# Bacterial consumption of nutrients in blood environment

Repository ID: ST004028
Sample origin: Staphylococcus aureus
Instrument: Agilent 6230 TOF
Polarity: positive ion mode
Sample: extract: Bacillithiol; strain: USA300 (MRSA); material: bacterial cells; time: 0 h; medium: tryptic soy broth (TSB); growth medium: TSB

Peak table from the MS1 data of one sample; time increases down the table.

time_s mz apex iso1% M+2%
1343 199.091 1.2e4 - -
1343 321.026 7.5e3 - -
1345 281.144 1.5e4 - -
1345 277.130 1.3e4 - -
1345 192.066 1.1e4 - -
1345 287.096 1.1e4 - -
1346 277.137 1.5e4 - -
1346 291.110 1.1e4 - -
1346 147.001 8.6e3 - -
1348 279.132 1.7e4 - -
1348 246.124 1.6e4 - -
1348 307.132 1.3e4 - -
1348 172.089 1.0e4 - -
1348 154.074 8.8e3 - -
1348 345.015 8.0e3 - -
1348 218.145 7.5e3 - -
1349 159.000 1.5e4 - -
1349 323.163 1.1e4 - -
1349 279.213 7.6e3 - -
1349 248.151 7.3e3 - -
1350 287.091 1.1e4 - -
1351 305.119 9.9e3 - -
1351 321.030 8.5e3 - -
1352 276.083 1.2e4 - -
1352 280.162 1.1e4 - -
1352 377.982 7.1e3 - -
1353 277.133 1.4e4 - -
1353 224.104 8.9e3 - -
1354 115.081 1.3e4 - -
1354 200.080 9.4e3 - -
1354 321.024 8.2e3 - -
1355 228.094 2.8e4 - -
1355 229.117 2.4e4 - -
1355 235.114 1.8e4 - -
1355 205.059 1.7e4 - -
1355 252.991 8.8e3 - -
1355 219.126 8.7e3 - -
1356 278.204 1.9e4 - -
1356 232.152 1.1e4 - -
1356 351.182 8.6e3 - -
1357 246.127 1.5e4 - -
1358 232.104 1.8e4 - -
1358 121.555 1.1e4 - -
1358 291.111 1.0e4 - -
1358 216.085 9.1e3 - -
1359 413.233 1.0e4 - -
1359 399.246 8.5e3 - -
1359 144.564 7.1e3 - -
1360 223.105 2.4e4 - -
1360 182.085 1.8e4 - -
1360 218.150 8.9e3 - -
1360 369.201 7.2e3 - -
1361 80.046 3.1e4 - -
1361 285.116 1.5e4 - -
1361 204.019 1.2e4 - -
1361 187.006 1.0e4 - -
1361 254.121 9.7e3 - -
1361 248.151 7.3e3 - -
1362 196.096 1.4e4 - -
1362 209.185 9.1e3 - -
1363 126.567 7.5e3 - -
1364 233.077 1.9e4 - -
1364 236.124 1.1e4 - -
1364 218.048 8.9e3 - -
1364 319.145 8.7e3 - -
1364 316.977 8.3e3 - -
1364 312.027 7.1e3 - -
1365 283.115 2.0e4 - -
1365 273.092 1.1e4 - -
1365 172.086 1.0e4 - -
1366 158.997 1.5e4 - -
1367 293.140 3.2e4 - -
1367 200.054 1.3e4 - -
1367 212.104 9.7e3 - -
1367 145.007 7.4e3 - -
1368 246.065 2.5e4 - -
1368 76.038 1.9e4 - -
1369 309.143 1.7e4 - -
1369 287.090 1.0e4 - -
1369 328.971 8.3e3 - -
1370 246.124 1.5e4 - -
1370 272.105 1.3e4 - -
1370 189.061 9.5e3 - -
1371 216.082 9.0e3 - -
1372 134.084 2.6e4 - -
1372 262.086 1.4e4 - -
1372 280.159 1.1e4 - -
1372 412.965 7.2e3 - -
1373 316.992 7.9e3 - -
1375 270.116 1.5e4 - -
1375 230.173 7.9e3 - -
1376 279.212 7.3e3 - -
1377 277.134 1.6e4 - -
1377 147.002 7.9e3 - -
1377 224.109 7.5e3 - -
1377 108.552 7.3e3 - -
1378 80.046 3.0e4 - -
1378 218.143 8.3e3 - -
1378 520.341 7.2e3 - -
1379 279.133 1.7e4 - -
1379 254.114 9.1e3 - -
1380 337.047 1.1e4 - -
1381 232.102 1.6e4 - -
1381 142.068 1.1e4 - -
1381 232.151 9.3e3 - -
1381 209.186 8.6e3 - -
1382 132.088 1.6e4 - -
1382 159.000 1.4e4 - -
1382 216.087 9.9e3 - -
1383 132.091 1.7e4 - -
1383 297.158 1.4e4 - -
1383 170.073 1.4e4 - -
1383 273.081 9.9e3 - -
1383 254.120 9.3e3 - -
1383 319.137 8.0e3 - -
1384 204.022 1.1e4 - -
1384 172.086 1.1e4 - -
1385 241.093 3.3e4 - -
1385 142.070 1.2e4 - -
1385 218.149 9.1e3 - -
1385 219.126 8.5e3 - -
1386 313.998 1.4e4 - -
1386 170.075 1.4e4 - -
1386 248.083 1.4e4 - -
1386 302.968 1.2e4 - -
1386 175.032 8.4e3 - -
1388 280.160 1.2e4 - -
1388 154.072 8.5e3 - -
1388 263.177 7.5e3 - -
1389 177.091 1.4e4 - -
1389 218.053 7.9e3 - -
1390 262.086 1.4e4 - -
1391 323.160 1.3e4 - -
1391 287.095 1.1e4 - -
1391 204.018 1.1e4 - -
1391 292.144 7.3e3 - -
1392 182.087 1.8e4 - -
1392 305.123 9.1e3 - -
1394 229.117 2.2e4 - -
1394 76.035 1.7e4 - -
1395 233.080 1.8e4 - -
1395 224.105 8.5e3 - -
1395 236.018 7.4e3 - -
1396 337.054 1.2e4 - -
1396 189.063 8.4e3 - -
1397 171.087 2.2e4 - -
1399 262.091 1.5e4 - -
1399 204.022 1.1e4 - -
1399 248.152 8.1e3 - -
1402 291.110 1.1e4 - -
1402 252.988 8.5e3 - -
1403 241.097 3.4e4 - -
1403 134.084 2.4e4 - -
1403 279.135 1.7e4 - -
1403 319.147 7.8e3 - -
1403 266.121 7.1e3 - -
1404 199.091 1.2e4 - -
1404 362.975 9.1e3 - -
1405 268.126 1.1e4 - -
1405 212.106 1.0e4 - -
1405 219.054 9.5e3 - -
1406 171.087 2.1e4 - -
1406 160.077 1.1e4 - -
1406 321.027 8.5e3 - -
1406 263.181 7.4e3 - -
1407 307.130 1.3e4 - -
1407 216.086 8.9e3 - -
1407 399.247 7.4e3 - -
1408 80.046 3.1e4 - -
1408 235.119 2.1e4 - -
1408 233.077 2.0e4 - -
1408 278.197 1.7e4 - -
1408 335.037 1.1e4 - -
1408 316.988 8.0e3 - -
1409 281.143 1.6e4 - -
1409 337.052 1.3e4 - -
1409 216.089 1.0e4 - -
1410 199.086 1.1e4 - -
1410 264.101 7.3e3 - -
1411 248.155 7.5e3 - -
1412 232.101 1.6e4 - -
1413 309.146 1.7e4 - -
1413 276.086 1.1e4 - -
1413 189.063 8.2e3 - -
1413 345.015 8.2e3 - -
1415 196.095 1.3e4 - -
1415 199.093 1.2e4 - -
1416 362.980 8.7e3 - -
1416 219.128 8.5e3 - -
1417 305.121 9.7e3 - -
1417 266.126 7.1e3 - -
1418 209.187 9.3e3 - -
1418 413.241 7.2e3 - -
1419 92.067 1.7e4 - -
1419 296.157 1.1e4 - -
1420 171.086 2.0e4 - -
1420 200.055 1.2e4 - -
1421 287.093 1.0e4 - -
1421 369.207 7.6e3 - -
1422 210.103 2.1e4 - -
